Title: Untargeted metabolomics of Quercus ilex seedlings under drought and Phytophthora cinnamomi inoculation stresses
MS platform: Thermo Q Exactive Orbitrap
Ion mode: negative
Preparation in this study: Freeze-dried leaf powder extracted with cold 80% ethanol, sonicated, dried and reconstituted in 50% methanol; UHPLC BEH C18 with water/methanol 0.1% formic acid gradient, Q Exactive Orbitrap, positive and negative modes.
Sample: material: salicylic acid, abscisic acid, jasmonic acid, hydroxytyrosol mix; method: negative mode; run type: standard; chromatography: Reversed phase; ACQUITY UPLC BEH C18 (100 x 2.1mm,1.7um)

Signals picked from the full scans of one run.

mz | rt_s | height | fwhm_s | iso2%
193.0715 | 669 | 9.7e4 | 5 | -
567.9052 | 671 | 1.2e5 | 19 | -
704.8514 | 671 | 1.2e5 | 6 | -
568.9012 | 671 | 1.0e5 | 7 | -
715.8174 | 671 | 9.0e4 | 11 | -
410.8601 | 672 | 1.1e5 | 4 | -
112.4190 | 672 | 6.9e5 | 18 | -
498.9159 | 672 | 5.8e5 | 145 | -
510.8808 | 672 | 2.9e5 | 128 | -
837.8188 | 672 | 1.5e5 | 11 | -
996.8215 | 672 | 1.0e5 | 7 | -
450.9131 | 672 | 9.5e4 | 13 | -
458.8625 | 672 | 8.9e4 | 9 | -
696.8600 | 673 | 2.1e5 | 21 | -
163.0036 | 673 | 1.4e5 | 10 | -
425.9101 | 673 | 1.4e5 | 46 | -
793.8632 | 673 | 1.3e5 | 11 | -
327.0307 | 673 | 1.1e5 | 15 | -
363.9423 | 674 | 4.1e5 | 136 | -
634.8902 | 674 | 3.4e5 | 106 | -
445.2081 | 674 | 2.5e5 | 12 | -
174.9635 | 674 | 1.4e5 | 8 | -
855.8331 | 674 | 1.4e5 | 40 | -
984.7881 | 674 | 1.2e5 | 9 | -
566.9031 | 675 | 4.5e5 | 146 | -
100.9370 | 675 | 1.8e5 | 14 | -
421.2031 | 675 | 1.6e5 | 16 | -
766.8232 | 675 | 1.4e5 | 8 | -
145.9416 | 675 | 1.4e5 | 152 | -
720.8586 | 675 | 1.1e5 | 10 | -
800.8161 | 675 | 1.1e5 | 8 | -
454.9271 | 676 | 3.3e5 | 140 | -
459.2758 | 676 | 2.6e5 | 18 | -
590.9020 | 676 | 2.2e5 | 128 | -
474.2111 | 676 | 1.9e5 | 13 | -
401.9253 | 676 | 1.5e5 | 99 | -
823.8448 | 676 | 1.4e5 | 29 | -
600.8534 | 676 | 1.3e5 | 29 | -
390.8745 | 676 | 1.0e5 | 12 | -
758.8654 | 676 | 9.5e4 | 7 | -
706.8213 | 677 | 1.3e5 | 19 | -
113.0049 | 677 | 1.2e5 | 10 | -
316.9285 | 677 | 1.2e5 | 9 | -
112.4194 | 677 | 5.4e5 | 3 | -
113.5566 | 677 | 5.4e5 | 20 | -
291.1998 | 677 | 1.7e5 | 7 | -
834.8102 | 677 | 1.4e5 | 6 | -
158.9909 | 677 | 1.4e5 | 15 | -
579.8428 | 677 | 1.3e5 | 12 | -
774.8087 | 677 | 1.2e5 | 7 | -
334.8694 | 677 | 1.1e5 | 9 | -
640.8388 | 677 | 9.7e4 | 6 | -
441.8923 | 677 | 8.7e4 | 12 | -
432.9259 | 678 | 1.6e5 | 103 | -
210.8839 | 678 | 1.3e5 | 20 | -
462.1626 | 678 | 1.2e5 | 4 | -
459.3267 | 679 | 7.1e5 | 3 | -
721.8632 | 679 | 3.3e5 | 41 | -
645.8540 | 679 | 1.4e5 | 8 | -
117.0193 | 679 | 1.3e5 | 47 | -
112.9991 | 679 | 1.3e5 | 5 | -
112.9667 | 679 | 1.0e5 | 7 | -
131.0198 | 679 | 9.3e4 | 9 | -
353.2153 | 680 | 1.1e6 | 21 | -
393.8935 | 680 | 2.9e5 | 127 | -
916.8009 | 680 | 2.0e5 | 43 | -
820.8385 | 680 | 1.9e5 | 30 | -
837.8187 | 680 | 1.6e5 | 13 | -
174.9624 | 680 | 1.4e5 | 31 | -
376.9039 | 680 | 1.1e5 | 10 | -
646.8557 | 681 | 1.9e5 | 107 | -
383.1893 | 681 | 3.4e5 | 3 | -
91.4603 | 681 | 1.5e5 | 5 | -
568.9012 | 681 | 1.0e5 | 10 | -
115.9569 | 682 | 1.6e5 | 87 | -
177.0404 | 682 | 1.3e5 | 20 | -
328.8891 | 682 | 9.1e4 | 8 | -
266.8822 | 683 | 1.0e5 | 7 | -
130.9836 | 683 | 9.7e4 | 10 | -
143.9518 | 684 | 9.3e4 | 13 | -
410.8599 | 684 | 8.6e4 | 11 | -
591.2782 | 685 | 6.3e5 | 3 | -
560.8858 | 685 | 2.8e5 | 115 | -
684.8615 | 685 | 2.2e5 | 93 | -
857.8386 | 685 | 1.8e5 | 23 | -
608.8424 | 685 | 1.4e5 | 16 | -
509.8795 | 685 | 1.3e5 | 16 | -
493.8988 | 685 | 1.1e5 | 20 | -
573.3195 | 686 | 9.5e5 | 5 | -
305.2155 | 686 | 1.7e5 | 18 | -
658.8893 | 686 | 1.4e5 | 24 | -
204.8884 | 686 | 1.1e5 | 8 | -
113.5718 | 686 | 1.1e5 | 12 | -
774.8080 | 686 | 1.1e5 | 15 | -
752.8496 | 686 | 2.3e5 | 84 | -
146.0246 | 686 | 1.4e5 | 21 | -
715.8177 | 686 | 1.3e5 | 7 | -
572.8512 | 686 | 1.3e5 | 25 | -
577.8669 | 686 | 1.1e5 | 11 | -
342.8724 | 686 | 1.1e5 | 11 | -
826.8533 | 686 | 1.1e5 | 9 | -
138.0195 | 686 | 9.5e4 | 12 | -
690.8789 | 687 | 1.2e5 | 11 | -
781.8276 | 687 | 1.2e5 | 7 | -
158.9909 | 687 | 9.7e4 | 9 | -
346.8861 | 688 | 1.3e5 | 7 | -
713.8411 | 688 | 1.2e5 | 16 | -
265.9505 | 688 | 1.1e5 | 21 | -
162.0488 | 688 | 9.9e4 | 6 | -
431.9298 | 689 | 2.1e5 | 130 | -
674.8364 | 689 | 1.5e5 | 29 | -
174.9262 | 689 | 1.1e5 | 9 | -
188.8937 | 689 | 1.1e5 | 15 | -
860.8476 | 690 | 4.4e5 | 96 | -
386.9395 | 690 | 3.4e5 | 131 | -
159.9468 | 690 | 3.2e5 | 63 | -
325.9062 | 690 | 2.2e5 | 156 | -
834.8098 | 690 | 1.5e5 | 21 | -
118.9267 | 690 | 1.2e5 | 7 | -
325.1658 | 690 | 1.1e5 | 5 | -
141.0192 | 690 | 1.1e5 | 16 | -
806.8329 | 690 | 9.8e4 | 11 | -
133.9234 | 690 | 8.7e4 | 9 | -
792.8598 | 690 | 7.3e5 | 134 | -
447.9091 | 690 | 5.1e5 | 145 | -
100.9369 | 690 | 1.8e5 | 6 | -
537.8659 | 690 | 1.1e5 | 17 | -
299.2589 | 690 | 1.1e5 | 14 | -
704.8515 | 690 | 1.1e5 | 17 | -
459.3268 | 691 | 7.8e5 | 4 | -
148.0614 | 691 | 9.5e4 | 11 | -
387.1143 | 691 | 9.3e4 | 3 | -
600.8539 | 692 | 1.2e5 | 5 | -
403.1944 | 692 | 1.1e5 | 7 | -
521.8621 | 693 | 1.4e5 | 17 | -
160.9825 | 693 | 1.1e5 | 14 | -
112.9988 | 694 | 1.5e5 | 42 | -
291.1999 | 694 | 1.5e5 | 3 | -
334.8695 | 694 | 1.1e5 | 33 | -
193.0352 | 694 | 9.6e4 | 10 | -
385.8877 | 694 | 9.5e4 | 8 | -
653.8761 | 695 | 2.7e5 | 21 | -
928.8347 | 695 | 2.2e5 | 124 | -
205.0335 | 695 | 1.9e5 | 16 | -
583.8839 | 695 | 4.3e5 | 135 | -
735.8376 | 695 | 2.8e5 | 97 | -
725.8753 | 695 | 2.3e5 | 90 | -
738.8454 | 695 | 1.6e5 | 14 | -
136.8629 | 695 | 1.3e5 | 20 | -
706.8208 | 695 | 1.2e5 | 5 | -
567.9048 | 695 | 1.1e5 | 14 | -
310.8798 | 695 | 1.0e5 | 13 | -
734.8288 | 696 | 1.6e5 | 23 | -
316.9627 | 696 | 1.1e5 | 10 | -
644.8221 | 697 | 1.8e5 | 14 | -
871.8117 | 697 | 1.6e5 | 13 | -
786.8430 | 698 | 9.6e5 | 118 | -
569.3362 | 699 | 2.8e5 | 4 | -
100.9370 | 699 | 1.6e5 | 23 | -
193.0602 | 699 | 9.5e4 | 7 | -
112.9461 | 699 | 3.0e5 | 7 | -
112.9719 | 699 | 2.0e5 | 18 | -
170.9104 | 699 | 1.1e5 | 8 | -
266.8821 | 699 | 9.8e4 | 7 | -
113.5567 | 700 | 4.7e5 | 20 | -
112.4186 | 700 | 4.7e5 | 7 | -
475.1744 | 700 | 2.4e5 | 11 | -
118.9266 | 700 | 1.2e5 | 9 | -
854.8310 | 701 | 6.6e5 | 117 | -
407.1872 | 701 | 4.9e5 | 12 | -
163.0036 | 701 | 1.7e5 | 18 | -
134.8658 | 701 | 1.6e5 | 7 | -
770.8650 | 701 | 1.6e5 | 57 | -
143.9519 | 701 | 1.1e5 | 6 | -
788.8455 | 701 | 9.4e4 | 9 | -
628.8734 | 702 | 2.8e5 | 54 | -
702.8774 | 702 | 2.2e5 | 123 | -
503.8732 | 702 | 1.7e5 | 20 | -
145.9416 | 702 | 1.7e5 | 23 | -
1012.7358 | 702 | 1.7e5 | 54 | -
157.0117 | 702 | 1.4e5 | 47 | -
540.8556 | 702 | 1.4e5 | 12 | -
713.8411 | 702 | 1.2e5 | 3 | -
180.9647 | 702 | 1.2e5 | 14 | -
543.1621 | 702 | 1.1e5 | 6 | -
166.9242 | 702 | 9.8e4 | 11 | -
701.8439 | 703 | 2.5e5 | 94 | -
425.9101 | 703 | 1.8e5 | 41 | -
752.7694 | 703 | 1.5e5 | 15 | -
132.9482 | 703 | 1.4e5 | 10 | -
636.8643 | 703 | 1.3e5 | 20 | -
448.8598 | 703 | 1.2e5 | 8 | -
509.8795 | 703 | 1.2e5 | 13 | -
113.5551 | 704 | 4.7e5 | 4 | -
112.4197 | 704 | 4.5e5 | 5 | -
522.9141 | 704 | 2.4e5 | 78 | -
405.1925 | 704 | 2.1e5 | 7 | -
113.0117 | 704 | 1.9e5 | 64 | -
174.9637 | 704 | 1.8e5 | 38 | -
499.9176 | 704 | 1.7e5 | 59 | -
793.8626 | 704 | 1.3e5 | 14 | -
380.9229 | 704 | 2.5e5 | 128 | -
797.8081 | 704 | 1.3e5 | 6 | -
299.9191 | 704 | 1.1e5 | 6 | -
364.9373 | 705 | 3.1e5 | 129 | -
516.8971 | 705 | 2.1e5 | 107 | -
572.8696 | 705 | 1.1e5 | 7 | -
405.3041 | 706 | 1.9e5 | 12 | -
450.8986 | 706 | 1.6e5 | 75 | -
704.8518 | 706 | 1.2e5 | 12 | -
412.8817 | 706 | 1.0e5 | 9 | -
91.4605 | 707 | 2.7e5 | 14 | -
769.8313 | 707 | 1.9e5 | 61 | -
371.9006 | 707 | 1.5e5 | 55 | -
536.8839 | 708 | 2.8e5 | 131 | -
657.8882 | 708 | 3.0e5 | 128 | -
670.8588 | 708 | 1.6e5 | 21 | -
180.0594 | 708 | 1.5e5 | 58 | -
714.8427 | 708 | 1.3e5 | 30 | -
113.5579 | 709 | 3.0e5 | 10 | -
177.0404 | 709 | 1.7e5 | 52 | -
474.8673 | 709 | 1.6e5 | 17 | -
764.8479 | 709 | 1.2e5 | 16 | -
518.8856 | 709 | 1.0e5 | 16 | -
101.9413 | 709 | 1.0e5 | 9 | -
430.9281 | 710 | 8.4e5 | 165 | -
367.2309 | 710 | 5.0e5 | 27 | -
922.8191 | 710 | 3.6e5 | 96 | -
755.8570 | 710 | 2.5e5 | 82 | -
823.8453 | 710 | 1.6e5 | 40 | -
738.8461 | 710 | 1.3e5 | 11 | -
600.8538 | 710 | 1.2e5 | 7 | -
448.8596 | 710 | 1.1e5 | 8 | -
990.8043 | 711 | 1.9e5 | 79 | -
460.8933 | 711 | 1.4e5 | 7 | -
164.9497 | 711 | 1.1e5 | 7 | -
141.0192 | 711 | 1.0e5 | 10 | -
456.8629 | 711 | 9.5e4 | 7 | -
619.8827 | 712 | 1.9e5 | 26 | -
193.0352 | 712 | 1.4e5 | 8 | -
653.5838 | 713 | 8.8e5 | 3 | -
739.5296 | 713 | 6.3e5 | 3 | -
789.8513 | 713 | 2.4e5 | 13 | -
596.8537 | 713 | 1.8e5 | 7 | -
112.9595 | 713 | 1.5e5 | 12 | -
316.9671 | 713 | 1.5e5 | 16 | -
638.8339 | 713 | 1.4e5 | 20 | -
721.5712 | 713 | 8.5e5 | 3 | -
132.9482 | 713 | 1.4e5 | 38 | -
715.8469 | 713 | 1.3e5 | 19 | -
848.8150 | 714 | 2.9e5 | 109 | -
831.8023 | 714 | 1.4e5 | 7 | -
167.0349 | 714 | 1.3e5 | 15 | -
679.8192 | 714 | 1.1e5 | 14 | -
516.8468 | 714 | 1.1e5 | 10 | -
493.1876 | 714 | 9.7e4 | 9 | -
660.8250 | 714 | 9.5e4 | 7 | -
383.3528 | 715 | 6.5e5 | 3 | -
584.8844 | 715 | 1.8e5 | 98 | -
131.0198 | 715 | 1.4e5 | 9 | -
117.0193 | 715 | 1.2e5 | 27 | -
608.8412 | 715 | 1.2e5 | 9 | -
532.8657 | 716 | 1.6e5 | 16 | -
114.9340 | 716 | 1.3e5 | 15 | -
401.9254 | 716 | 9.4e4 | 10 | -
408.3032 | 717 | 4.8e5 | 3 | -
572.8515 | 717 | 1.4e5 | 6 | -
871.8116 | 717 | 1.3e5 | 11 | -
774.8090 | 717 | 1.2e5 | 20 | -
205.0334 | 717 | 1.2e5 | 9 | -
868.8033 | 718 | 1.6e5 | 20 | -
100.9369 | 718 | 1.5e5 | 4 | -
474.8669 | 718 | 1.3e5 | 15 | -
316.9627 | 718 | 1.2e5 | 6 | -
690.8784 | 718 | 1.2e5 | 12 | -
651.8711 | 718 | 3.6e5 | 90 | -
468.8968 | 718 | 3.3e5 | 121 | -
146.9611 | 718 | 1.3e5 | 23 | -
559.3464 | 719 | 1.1e6 | 6 | -
545.2791 | 719 | 2.9e5 | 3 | -
857.8390 | 719 | 1.4e5 | 14 | -
521.8623 | 719 | 1.4e5 | 15 | -
661.8330 | 720 | 1.2e5 | 11 | -
272.8760 | 720 | 1.2e5 | 5 | -
317.8999 | 720 | 1.2e5 | 11 | -
599.8631 | 721 | 2.1e5 | 42 | -
749.8109 | 721 | 1.8e5 | 33 | -
690.8448 | 721 | 1.2e5 | 8 | -
684.7818 | 721 | 1.1e5 | 9 | -
458.8622 | 721 | 9.1e4 | 10 | -
521.9133 | 722 | 6.0e5 | 139 | -
534.8590 | 722 | 1.9e5 | 61 | -
565.8692 | 722 | 1.5e5 | 36 | -
713.8406 | 722 | 1.3e5 | 4 | -
179.0141 | 722 | 1.1e5 | 3 | -
318.9519 | 722 | 4.8e5 | 143 | -
357.9220 | 722 | 1.6e5 | 66 | -
567.9049 | 722 | 1.2e5 | 5 | -
381.2314 | 723 | 9.3e5 | 7 | -
633.8565 | 723 | 2.3e5 | 45 | -
719.8585 | 724 | 2.7e5 | 116 | -
139.0036 | 724 | 1.5e5 | 18 | -
518.8853 | 724 | 1.1e5 | 10 | -
860.7819 | 724 | 1.1e5 | 4 | -
193.0352 | 724 | 1.0e5 | 5 | -
504.8645 | 725 | 1.9e5 | 114 | -
636.8646 | 725 | 1.6e5 | 37 | -
578.8470 | 725 | 1.4e5 | 21 | -
342.8601 | 725 | 9.9e4 | 9 | -
793.8631 | 726 | 1.3e5 | 6 | -
101.9413 | 726 | 1.1e5 | 9 | -
147.0298 | 726 | 1.6e5 | 17 | -
191.9462 | 726 | 1.4e5 | 38 | -
604.8712 | 727 | 2.3e5 | 102 | -
407.1873 | 727 | 2.2e5 | 9 | -
645.8544 | 727 | 2.1e5 | 26 | -
672.8587 | 727 | 1.7e5 | 92 | -
817.7965 | 727 | 1.6e5 | 7 | -
100.9302 | 728 | 1.7e5 | 9 | -
503.8482 | 728 | 1.4e5 | 10 | -
327.0308 | 728 | 1.3e5 | 6 | -
234.9485 | 728 | 1.3e5 | 19 | -
401.9253 | 728 | 1.0e5 | 7 | -
417.2104 | 729 | 3.5e5 | 29 | -
215.9936 | 729 | 1.6e5 | 9 | -
441.8924 | 729 | 1.4e5 | 25 | -
674.8350 | 729 | 1.4e5 | 28 | -
149.0242 | 729 | 1.0e5 | 4 | -
379.9215 | 730 | 6.4e5 | 148 | -
112.9454 | 730 | 3.2e5 | 33 | -
265.9506 | 730 | 1.7e5 | 31 | -
704.8515 | 730 | 1.4e5 | 18 | -
392.9056 | 730 | 1.4e5 | 54 | -
382.9111 | 731 | 2.3e5 | 140 | -
758.7867 | 731 | 1.1e5 | 11 | -
385.9386 | 732 | 9.0e5 | 139 | -
112.4190 | 732 | 3.4e5 | 15 | -
803.8249 | 732 | 2.2e5 | 85 | -
71.0138 | 732 | 1.3e5 | 12 | -
758.8643 | 732 | 1.1e5 | 7 | -
334.8696 | 732 | 1.1e5 | 9 | -
145.9416 | 732 | 9.3e4 | 6 | -
800.8162 | 733 | 2.0e5 | 73 | -
448.9104 | 733 | 2.0e5 | 105 | -
718.8022 | 733 | 1.5e5 | 7 | -
91.4607 | 734 | 2.8e5 | 22 | -
868.8037 | 734 | 1.7e5 | 15 | -
804.7913 | 734 | 1.5e5 | 37 | -
571.8587 | 734 | 1.5e5 | 19 | -
504.8442 | 734 | 1.1e5 | 7 | -
163.0037 | 734 | 1.1e5 | 11 | -
425.2579 | 735 | 4.6e5 | 8 | -
820.8064 | 735 | 4.5e5 | 98 | -
572.8694 | 735 | 1.5e5 | 13 | -
204.8884 | 735 | 1.4e5 | 37 | -
645.8546 | 735 | 1.4e5 | 16 | -
168.9893 | 735 | 1.4e5 | 41 | -
139.0036 | 735 | 1.2e5 | 8 | -
133.0141 | 735 | 1.2e5 | 6 | -
715.8467 | 735 | 1.2e5 | 5 | -
368.9190 | 735 | 3.6e5 | 66 | -
687.8699 | 735 | 2.6e5 | 25 | -
174.9636 | 735 | 1.7e5 | 40 | -
713.8412 | 735 | 1.2e5 | 8 | -
149.0243 | 735 | 1.1e5 | 8 | -
606.8485 | 736 | 1.9e5 | 113 | -
572.8512 | 736 | 1.7e5 | 23 | -
540.8547 | 736 | 1.7e5 | 42 | -
638.8340 | 736 | 1.5e5 | 20 | -
167.0349 | 736 | 1.5e5 | 14 | -
401.9254 | 736 | 1.4e5 | 4 | -
164.9640 | 736 | 1.3e5 | 10 | -
515.8961 | 737 | 4.9e5 | 134 | -
706.8212 | 737 | 1.7e5 | 29 | -
272.8759 | 737 | 1.7e5 | 12 | -
160.9826 | 737 | 1.6e5 | 27 | -
613.8120 | 737 | 1.4e5 | 8 | -
188.8937 | 737 | 1.2e5 | 6 | -
474.8674 | 737 | 1.2e5 | 7 | -
714.8424 | 737 | 1.2e5 | 7 | -
312.1719 | 737 | 1.2e5 | 6 | -
114.9492 | 738 | 1.9e5 | 36 | -
173.9094 | 738 | 1.3e5 | 33 | -
516.8467 | 738 | 1.2e5 | 18 | -
798.8161 | 739 | 1.9e5 | 6 | -
650.8404 | 739 | 1.3e5 | 7 | -
430.8769 | 739 | 1.3e5 | 6 | -
656.7827 | 739 | 1.3e5 | 11 | -
1018.7529 | 740 | 2.9e5 | 63 | -
769.8312 | 740 | 2.2e5 | 49 | -
793.8623 | 740 | 1.0e5 | 8 | -
746.8030 | 740 | 9.4e5 | 99 | -
380.8723 | 740 | 2.1e5 | 49 | -
503.8482 | 740 | 1.6e5 | 17 | -
494.8449 | 740 | 1.5e5 | 9 | -
545.8496 | 741 | 3.6e5 | 16 | -
410.8476 | 741 | 1.4e5 | 4 | -
456.8634 | 741 | 1.3e5 | 5 | -
905.8067 | 741 | 1.3e5 | 8 | -
181.0718 | 742 | 2.4e5 | 142 | -
